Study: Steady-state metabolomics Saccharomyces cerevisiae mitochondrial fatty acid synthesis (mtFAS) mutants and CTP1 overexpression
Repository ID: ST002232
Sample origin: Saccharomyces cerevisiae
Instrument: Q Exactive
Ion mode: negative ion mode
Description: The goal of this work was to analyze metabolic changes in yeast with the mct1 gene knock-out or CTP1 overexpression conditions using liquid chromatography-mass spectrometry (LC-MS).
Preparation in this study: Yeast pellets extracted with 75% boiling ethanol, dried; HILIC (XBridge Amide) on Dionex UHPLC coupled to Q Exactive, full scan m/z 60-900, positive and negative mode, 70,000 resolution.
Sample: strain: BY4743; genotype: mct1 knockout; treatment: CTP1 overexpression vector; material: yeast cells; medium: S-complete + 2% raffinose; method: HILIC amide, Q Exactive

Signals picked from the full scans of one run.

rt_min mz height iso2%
15.35 113.025 1.3e6 -
15.36 174.102 3.6e6 -
15.37 347.216 1.0e7 -
15.37 145.105 5.8e6 -
15.37 619.305 3.9e6 -
15.38 271.081 4.3e6 -
15.38 522.331 2.3e6 -
15.39 445.193 4.5e6 -
15.39 173.109 5.9e6 -
15.40 96.970 9.5e6 -
15.40 154.062 5.7e6 -
15.40 173.094 3.3e6 -
15.41 146.096 6.1e6 -
15.45 131.087 7.1e6 -
15.45 96.970 8.5e6 -
15.46 145.093 7.5e6 -
15.46 130.088 2.4e6 -
15.46 124.041 2.1e6 -
15.48 88.041 1.4e6 -
15.49 478.168 1.8e6 -
15.49 241.003 1.8e6 -
15.51 111.009 6.9e6 -
15.51 173.110 2.1e6 -
15.52 134.048 1.8e6 -
15.53 78.959 5.9e6 -
15.53 145.106 3.6e6 -
15.53 115.004 1.9e6 -
15.55 145.093 3.8e6 -
15.55 146.046 1.9e6 -
15.56 96.970 8.7e6 -
15.56 133.015 5.3e6 -
15.56 132.031 4.0e6 -
15.59 78.959 5.9e6 -
15.59 115.004 1.7e6 -
15.61 191.026 1.4e6 -
15.61 133.015 4.4e6 -
15.64 78.959 5.9e6 -
15.66 173.009 2.0e6 -
15.67 192.023 2.7e6 -
15.68 129.020 1.5e6 -
15.69 87.009 1.6e6 -
15.71 130.088 1.9e6 -
15.73 96.970 7.4e6 -
15.75 87.009 1.4e6 -
15.76 78.959 5.5e6 -
15.77 96.960 2.4e6 -
15.78 78.959 5.4e6 -
15.81 78.959 5.4e6 -
15.83 78.959 5.1e6 -
15.84 96.970 6.5e6 -
15.85 78.959 5.2e6 -
15.85 130.088 1.9e6 -
15.87 78.959 5.0e6 -
15.89 130.088 1.6e6 -
15.91 78.959 5.1e6 -
15.97 96.960 2.6e6 -
15.97 134.048 1.5e6 -
15.97 96.970 6.0e6 -
15.97 78.959 5.0e6 -
15.98 196.895 1.4e6 -
15.99 130.088 1.6e6 -
16.03 178.885 1.5e6 -
16.17 78.959 4.6e6 -
16.20 134.048 1.4e6 -
16.24 78.959 4.6e6 -
16.24 130.088 1.4e6 -
16.42 96.970 4.6e6 -
16.43 78.959 4.1e6 -
16.50 134.048 1.3e6 -
16.63 134.048 1.3e6 -
16.64 116.929 4.8e6 -
16.70 96.960 1.9e6 -
16.75 98.025 1.6e6 -
16.75 75.009 3.0e6 -
16.77 134.895 2.5e6 -
16.77 133.015 2.0e6 -
16.81 75.009 3.6e6 -
16.84 96.970 4.5e6 -
16.84 130.088 1.4e6 -
16.84 133.015 1.6e6 -
16.89 98.025 1.7e6 -
16.89 85.004 1.4e6 -
16.90 75.009 2.5e6 -
16.95 134.048 1.8e6 -
16.98 194.906 9.0e6 -
16.98 173.009 1.3e6 -
17.01 96.970 4.9e6 -
17.03 78.959 4.2e6 -
17.05 194.906 8.8e6 -
17.05 111.009 8.5e6 1
17.05 116.929 4.3e6 -
17.05 134.895 2.7e6 -
17.05 272.883 1.8e6 -
17.05 195.906 1.4e6 -
17.08 75.009 3.6e6 -
17.12 96.970 4.8e6 -
17.15 75.009 3.3e6 -
17.24 75.009 3.3e6 -
17.24 98.025 1.7e6 -
17.25 111.009 6.6e6 -
